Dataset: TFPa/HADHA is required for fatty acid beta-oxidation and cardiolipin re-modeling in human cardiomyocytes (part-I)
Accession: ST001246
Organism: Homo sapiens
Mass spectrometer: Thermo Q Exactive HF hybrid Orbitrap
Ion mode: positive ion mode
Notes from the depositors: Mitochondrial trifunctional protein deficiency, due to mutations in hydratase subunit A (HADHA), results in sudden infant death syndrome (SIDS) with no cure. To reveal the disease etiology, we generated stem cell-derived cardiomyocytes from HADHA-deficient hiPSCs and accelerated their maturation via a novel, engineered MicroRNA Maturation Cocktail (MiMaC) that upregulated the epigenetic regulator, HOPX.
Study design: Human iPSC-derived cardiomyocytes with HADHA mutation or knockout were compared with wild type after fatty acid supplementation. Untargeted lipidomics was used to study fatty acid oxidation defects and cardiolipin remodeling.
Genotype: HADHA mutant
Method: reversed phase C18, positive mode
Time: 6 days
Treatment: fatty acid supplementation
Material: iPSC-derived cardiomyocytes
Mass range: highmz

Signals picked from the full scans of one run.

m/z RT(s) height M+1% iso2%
1504.1324 333 1.1e7 91 46
1436.0669 333 3.8e6 86 40
1508.0822 333 2.8e6 101 -
1526.1151 333 2.0e6 89 -
1444.0734 333 1.2e6 94 44
1283.8201 333 1.2e6 85 28
1560.1906 333 8.4e5 87 -
1606.2170 333 7.1e5 102 60
1515.1494 333 5.9e5 - -
1458.0531 334 8.9e5 71 41
1540.1571 334 4.6e5 - -
1305.8009 334 1.2e6 76 32
1309.8355 334 5.8e5 80 29
1331.8165 335 6.3e5 74 34
1456.0726 335 5.6e5 94 -
1532.1583 335 1.0e6 - -
1486.0892 336 1.2e7 91 -
1536.0998 336 5.4e7 97 -
1558.0851 336 6.0e6 96 52
1556.1552 336 6.0e6 37 -
1528.1313 336 4.7e6 85 85
1580.1649 336 4.3e6 96 49
1521.1051 336 3.0e6 50 -
1494.0869 336 3.0e6 97 -
1462.0850 336 2.2e6 77 43
1506.0767 336 2.0e6 107 -
1542.1447 336 9.0e5 85 -
1482.0885 336 6.0e5 95 56
1608.1080 336 4.8e5 104 -
1589.1711 336 4.5e5 66 -
1536.3241 337 4.8e5 102 50
1512.1013 338 3.4e7 93 45
1538.1051 338 2.7e7 37 11
1584.1109 338 1.8e6 101 58
1470.0870 338 8.9e5 92 48
1907.8694 338 5.5e5 92 50
1907.3670 338 5.3e5 89 64
1488.0979 338 8.4e6 92 41
1562.1149 338 7.8e6 98 47
1520.1014 338 3.2e6 - -
1534.0878 338 3.0e6 98 -
1531.1535 338 2.5e6 - -
1561.1039 338 1.2e6 - -
1610.1290 338 6.3e5 84 -
1566.1546 338 5.9e5 - -
1918.8649 338 5.5e5 136 -
1523.1070 338 5.3e5 47 -
1589.1403 338 5.2e5 67 -
1685.1569 338 5.2e5 100 58
1335.8517 338 5.0e5 83 37
1357.8335 340 7.6e5 76 34
1464.1728 341 3.5e6 91 -
1506.1784 341 1.0e6 66 26
1480.1724 341 5.0e5 82 41
1519.1850 341 6.5e5 - -
1532.2005 343 5.9e6 96 46
1556.1921 343 5.5e6 95 -
1263.8303 343 5.1e6 71 31
1606.2150 343 2.8e6 100 84
1490.1878 343 2.8e6 93 -
1515.1932 343 1.9e6 - -
1586.2135 343 1.4e6 102 -
1440.1737 343 1.3e6 89 45
1285.8119 343 1.2e6 73 29
1512.1350 343 1.2e6 86 -
1542.1094 343 6.1e5 107 -
1568.2013 343 5.8e5 51 38
1245.8190 343 5.6e5 71 23
1518.0962 343 5.3e5 96 -
1259.7964 343 4.7e5 63 28
1560.1292 343 4.7e5 118 -
1564.1681 343 7.8e6 99 50
1624.2253 343 5.9e6 99 57
1496.1101 343 4.3e6 93 -
1472.1447 343 3.3e6 96 46
1582.2159 343 2.9e6 91 -
1466.1865 343 2.8e6 78 36
1237.8142 343 1.7e6 68 28
1470.0918 343 1.7e6 93 -
1541.2113 343 1.6e6 60 36
1546.1530 343 1.5e6 94 77
1588.1654 343 1.2e6 - -
1528.1008 343 1.2e6 101 -
1572.1956 343 1.0e6 94 -
1446.1278 343 8.7e5 94 40
1520.2038 343 5.9e5 74 -
1494.0974 343 5.1e5 86 -
1989.3617 343 4.5e5 122 85
1538.1542 344 4.0e6 96 -
1526.1506 344 9.4e5 112 -
1502.0758 344 5.9e5 101 -
1558.2147 344 8.6e6 94 48
1504.1088 344 5.0e6 96 42
1478.0943 344 4.8e6 91 46
1516.2051 344 2.2e6 92 42
1522.1467 344 2.0e6 92 -
1498.1588 345 5.1e6 91 47
1492.2051 345 4.8e6 88 46
1594.1401 345 3.0e6 98 51
1568.1203 345 1.6e6 99 55
